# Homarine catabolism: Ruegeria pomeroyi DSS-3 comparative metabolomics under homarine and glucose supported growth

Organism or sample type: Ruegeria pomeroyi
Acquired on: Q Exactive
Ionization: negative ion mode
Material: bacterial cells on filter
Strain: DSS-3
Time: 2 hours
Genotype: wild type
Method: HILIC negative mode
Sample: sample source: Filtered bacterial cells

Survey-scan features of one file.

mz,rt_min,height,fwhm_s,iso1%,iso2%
153.0387,8.76,9.9e5,14,-,-
130.9563,8.77,5.5e5,13,-,-
259.1300,8.79,8.3e5,27,-,-
106.0399,8.88,3.6e6,30,5,-
61.9871,8.88,1.7e6,6,-,-
107.0352,8.88,8.4e5,17,-,-
132.0557,8.88,7.2e5,7,-,-
94.9239,8.90,5.7e5,9,-,-
61.9871,8.99,1.7e6,8,-,-
75.0076,9.04,7.2e5,17,-,-
94.9239,9.04,6.2e5,15,-,-
94.9239,9.24,6.7e5,6,-,-
61.9871,9.25,1.8e6,15,-,-
72.9419,9.36,4.8e5,28,-,-
94.9239,9.38,6.5e5,7,-,-
83.0239,9.44,5.9e5,6,-,-
70.9449,9.44,5.6e5,34,-,-
96.9686,9.59,5.4e6,60,-,-
98.9656,9.59,2.3e6,61,-,-
61.9871,9.59,1.6e6,7,-,-
61.9871,9.66,1.7e6,4,-,-
167.0203,9.70,6.4e5,14,-,-
92.9268,9.72,9.8e5,73,-,-
330.9191,9.72,7.0e5,57,24,-
245.1142,9.74,3.0e6,11,12,1
94.9239,9.74,7.1e5,20,-,-
149.0446,9.75,1.4e6,10,6,-
75.0076,9.81,6.4e5,31,-,-
208.9342,9.83,5.3e6,17,-,-
210.9312,9.83,2.1e6,17,-,-
245.0431,9.83,7.3e5,13,-,-
209.9338,9.83,5.5e5,17,14,39
94.9240,9.84,4.7e5,6,-,-
157.0098,9.86,5.7e5,8,7,-
81.0446,9.88,5.5e5,7,-,-
75.0075,9.89,6.7e5,8,-,-
286.9121,9.91,1.0e6,16,-,-
61.9871,9.96,1.7e6,21,-,-
166.0536,10.00,7.4e5,64,-,-
96.9762,10.08,6.5e5,16,-,-
81.0446,10.10,6.6e5,15,-,-
61.9871,10.13,1.7e6,9,-,-
75.0075,10.21,7.1e5,21,-,-
128.0315,10.24,1.4e6,12,2,5
118.0498,10.33,5.8e5,12,-,-
96.9763,10.43,7.7e5,22,-,-
75.0076,10.43,7.0e5,21,-,-
310.9022,10.43,6.7e5,65,-,-
109.0396,10.47,8.3e5,6,7,-
81.0446,10.48,7.1e5,24,-,-
109.0396,10.50,7.2e5,8,8,-
106.0399,10.52,3.4e6,13,-,-
107.0351,10.52,1.0e6,10,-,-
132.0557,10.52,6.2e5,13,-,-
145.0511,10.52,4.5e5,13,-,-
61.9871,10.53,1.8e6,22,-,-
81.0446,10.58,6.6e5,22,-,-
174.9540,10.58,5.5e5,80,-,-
172.9572,10.61,7.6e6,80,-,-
232.9245,10.61,1.5e6,79,-,-
292.8916,10.61,4.5e5,65,-,-
154.9465,10.63,2.6e6,80,-,-
173.9568,10.63,7.9e5,80,-,-
80.9640,10.64,5.0e5,36,-,-
96.9763,10.71,7.3e5,16,-,-
61.9871,10.73,1.8e6,53,-,-
142.0500,10.81,3.1e6,12,6,-
98.0599,10.81,6.6e5,8,-,-
165.0186,10.92,2.7e6,10,8,-
121.0284,10.93,9.4e5,10,10,-
107.0352,11.01,1.1e6,4,-,-
81.0446,11.01,6.4e5,8,6,-
145.0609,11.06,8.9e6,12,6,-
319.0272,11.06,1.3e6,11,9,6
127.0503,11.06,7.4e5,8,6,-
128.0342,11.06,5.1e5,9,-,-
167.0431,11.06,4.4e5,12,-,-
91.0580,11.07,4.4e5,11,-,-
351.0412,11.13,1.4e6,18,13,-
662.1024,11.24,8.6e5,16,-,-
106.0399,11.25,3.7e6,11,-,-
83.0239,11.25,1.0e6,30,-,-
188.0558,11.30,2.5e6,7,9,-
306.0767,11.39,5.5e6,15,12,5
96.9763,11.42,9.4e5,59,-,-
76.9688,11.46,2.9e6,171,-,-
94.9794,11.47,2.8e7,178,-,-
95.9790,11.47,1.6e6,165,-,-
75.0076,11.49,1.0e6,68,-,-
103.0582,11.49,7.8e5,9,-,-
147.0420,11.52,5.6e5,18,-,-
293.0992,11.52,4.6e5,17,-,-
146.0449,11.53,1.7e8,16,6,-
102.0549,11.53,2.0e7,16,5,-
315.0812,11.53,2.1e6,21,-,-
168.0270,11.53,1.3e6,20,-,-
128.0343,11.56,2.7e7,16,6,-
148.0490,11.58,1.4e6,15,-,-
81.0446,11.58,7.1e5,43,-,-
320.0112,11.69,1.1e6,11,11,5
